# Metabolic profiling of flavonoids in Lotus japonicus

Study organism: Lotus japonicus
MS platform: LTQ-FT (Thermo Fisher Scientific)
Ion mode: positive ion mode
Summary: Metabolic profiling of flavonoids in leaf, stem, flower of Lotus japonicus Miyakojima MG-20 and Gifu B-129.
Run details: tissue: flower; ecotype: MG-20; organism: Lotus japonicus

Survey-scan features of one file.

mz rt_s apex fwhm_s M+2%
586.1256 1331 5.1e4 9 -
261.1319 1334 7.3e4 8 -
260.1139 1334 3.8e4 3 -
252.2180 1336 4.2e4 11 -
380.0339 1337 1.2e5 33 -
284.2079 1337 8.5e4 6 -
252.2179 1339 5.0e4 5 -
256.1765 1340 2.5e4 8 -
284.2079 1341 9.4e4 14 -
295.2684 1343 4.2e4 18 -
747.3082 1344 8.7e4 8 -
261.1319 1344 7.5e4 12 -
363.1664 1344 6.0e4 10 -
250.2104 1344 3.6e4 23 -
380.1930 1345 1.1e5 10 -
338.1460 1347 2.8e4 9 -
279.1558 1349 3.5e4 4 -
256.1765 1349 3.0e4 12 -
1125.6919 1349 2.8e4 161 -
262.1292 1350 3.3e4 5 -
1123.6854 1351 1.3e5 161 -
610.2870 1351 1.2e5 166 -
252.2180 1351 6.1e4 8 -
814.9938 1351 4.5e4 6 76
411.0760 1351 2.4e4 7 -
810.4190 1352 1.5e5 164 -
379.0401 1352 6.8e4 168 -
285.1147 1352 5.5e4 4 -
419.6511 1352 4.9e4 9 -
281.1032 1352 4.3e4 7 -
284.1078 1352 2.6e4 4 -
411.6647 1352 9.8e4 7 -
424.6466 1352 3.3e4 7 -
607.2064 1352 2.6e4 8 -
282.0960 1352 2.5e4 7 -
391.2859 1352 2.5e4 175 -
573.2544 1353 5.0e4 7 -
578.2094 1353 2.9e4 7 -
837.2907 1353 2.9e4 15 -
542.2131 1353 2.7e4 5 -
378.0314 1353 2.3e4 7 -
681.2777 1354 1.6e5 10 -
556.7102 1354 6.4e4 12 -
1064.9803 1354 5.0e4 8 -
543.7312 1354 2.6e4 5 -
686.2731 1355 1.5e5 25 -
815.3359 1355 1.5e5 25 -
280.1596 1355 1.5e5 4 -
811.3380 1355 1.2e5 10 -
934.9187 1355 9.8e4 24 -
543.2301 1355 9.0e4 8 -
817.3344 1355 6.2e4 9 -
545.2236 1355 6.0e4 6 -
672.7710 1355 5.5e4 16 -
665.3022 1355 4.2e4 14 -
945.8971 1355 3.8e4 7 -
803.3255 1355 3.1e4 7 -
587.2247 1355 2.4e4 12 -
263.1331 1356 9.4e4 5 -
300.0858 1356 7.5e4 5 -
681.7784 1356 6.3e4 26 -
262.1254 1356 4.9e4 5 -
424.1752 1356 4.8e4 9 -
808.3361 1356 3.4e4 8 -
540.2679 1356 3.1e4 16 -
941.3999 1356 2.5e4 18 -
414.1395 1357 1.5e5 10 -
325.1388 1357 9.5e4 23 -
687.7748 1357 3.2e4 11 -
815.3676 1357 2.9e4 24 -
409.1841 1358 9.8e4 11 -
383.2198 1359 3.1e4 9 -
260.1141 1360 7.6e4 27 -
300.0859 1360 6.8e4 8 -
810.8346 1360 4.3e4 27 -
392.1574 1360 3.2e4 10 -
325.1146 1362 8.5e4 7 -
521.0822 1362 2.8e4 16 -
521.2378 1362 6.7e4 13 -
523.2836 1364 3.3e4 11 -
523.3081 1364 2.6e4 12 -
334.1880 1365 5.2e4 11 -
524.2335 1365 4.1e4 13 -
523.2799 1367 4.6e4 13 -
935.4200 1367 4.4e4 24 -
262.1259 1368 7.4e4 5 -
1064.4786 1368 2.9e4 24 -
523.2907 1369 3.3e4 19 -
803.8276 1369 2.5e4 17 -
550.2012 1369 2.4e4 9 -
545.2225 1370 5.8e4 8 -
271.1893 1371 9.0e4 5 -
300.0860 1371 8.1e4 12 -
568.2068 1371 7.1e4 9 -
816.8361 1371 6.9e4 13 -
280.1598 1372 1.5e5 5 -
555.7105 1372 1.4e5 15 -
811.8402 1372 8.2e4 13 -
828.3435 1372 5.6e4 28 -
664.8008 1372 4.8e4 13 -
945.8994 1372 3.4e4 6 -
682.2787 1372 2.7e4 6 -
549.2156 1372 2.5e4 10 -
266.2339 1373 1.2e5 5 -
307.0828 1373 9.1e4 9 -
687.2729 1373 9.0e4 25 -
272.6184 1373 4.2e4 12 -
336.3955 1373 3.3e4 12 -
534.2383 1373 3.1e4 8 -
808.3361 1373 3.0e4 10 -
576.1655 1374 6.9e4 14 -
680.2715 1374 5.5e4 12 -
561.2100 1374 4.2e4 14 -
812.3404 1374 3.2e4 12 -
272.6195 1374 3.2e4 18 -
376.0345 1374 2.5e4 7 -
441.2104 1375 1.6e5 10 -
556.2083 1375 1.3e5 27 -
446.1658 1375 1.2e5 11 -
623.2544 1375 6.7e4 9 -
837.2911 1375 4.6e4 10 -
702.3347 1375 4.3e4 8 -
631.2409 1375 3.2e4 8 -
765.8000 1375 3.1e4 9 -
542.2143 1375 3.1e4 5 -
884.3796 1375 3.0e4 8 -
941.3958 1375 2.4e4 3 -
707.2900 1376 1.2e5 8 -
567.2183 1376 7.5e4 16 -
753.8162 1376 6.8e4 9 -
635.2379 1376 4.3e4 9 -
761.8026 1376 2.5e4 5 -
260.1139 1377 4.7e4 14 -
607.2060 1377 3.0e4 7 -
869.3461 1377 2.8e4 7 -
411.6648 1378 1.2e5 11 -
423.6481 1378 6.9e4 14 -
250.2104 1378 5.2e4 18 -
419.6511 1378 5.1e4 13 -
284.2080 1378 3.7e4 8 -
424.6468 1378 3.4e4 18 -
391.2860 1378 2.9e4 105 -
261.1320 1380 5.1e4 9 -
281.1032 1380 4.6e4 10 -
263.1330 1380 2.7e4 6 -
1124.6898 1381 8.4e4 64 -
814.9936 1381 4.6e4 10 94
1118.7335 1381 2.5e4 11 -
411.0760 1382 3.0e4 12 -
387.1350 1382 3.1e4 9 -
252.2180 1383 6.0e4 11 -
284.2079 1384 5.6e4 8 -
378.2074 1384 2.5e4 8 -
361.1484 1387 5.8e4 9 -
356.1930 1388 6.0e4 7 -
339.1663 1388 4.2e4 7 -
346.1333 1388 2.8e4 10 -
252.2179 1389 6.0e4 8 -
272.1924 1389 5.0e4 29 -
811.1946 1389 4.8e4 8 -
261.1319 1390 5.7e4 9 -
260.1139 1390 4.0e4 10 -
372.1304 1391 5.5e4 9 -
295.2685 1393 4.6e4 20 -
250.2103 1394 4.1e4 8 -
294.6380 1395 3.6e4 8 -
469.3558 1396 6.3e4 58 -
465.2099 1396 2.8e4 10 -
284.2079 1396 5.5e4 23 -
250.2103 1399 4.5e4 8 -
411.1917 1401 2.4e4 6 -
819.2241 1403 7.7e4 8 -
432.1285 1403 3.1e4 7 -
804.3658 1404 1.2e5 7 8
394.1725 1404 1.2e5 9 -
413.1462 1404 4.7e4 8 -
609.7295 1404 4.1e4 8 -
688.2699 1404 3.4e4 8 -
439.2307 1404 2.7e4 10 -
425.1296 1404 2.5e4 8 -
787.3391 1405 1.1e5 7 11
262.1296 1405 8.0e4 12 -
272.1924 1405 5.4e4 4 -
376.0340 1405 2.5e4 16 -
381.0371 1405 2.3e4 68 -
1002.4515 1406 4.3e4 10 -
295.1036 1407 2.5e4 11 -
758.3487 1407 2.5e4 7 -
780.3308 1408 1.0e5 7 -
252.2179 1408 7.1e4 36 -
250.2104 1408 4.1e4 9 -
1123.6864 1409 1.2e5 66 -
382.2088 1410 9.1e4 8 -
365.1822 1410 8.0e4 8 -
751.3399 1410 3.6e4 7 -
387.1642 1411 1.3e5 8 -
272.1924 1411 4.8e4 9 -
723.2071 1411 2.9e4 11 -
324.1566 1411 2.9e4 4 -
295.2684 1414 4.8e4 49 -
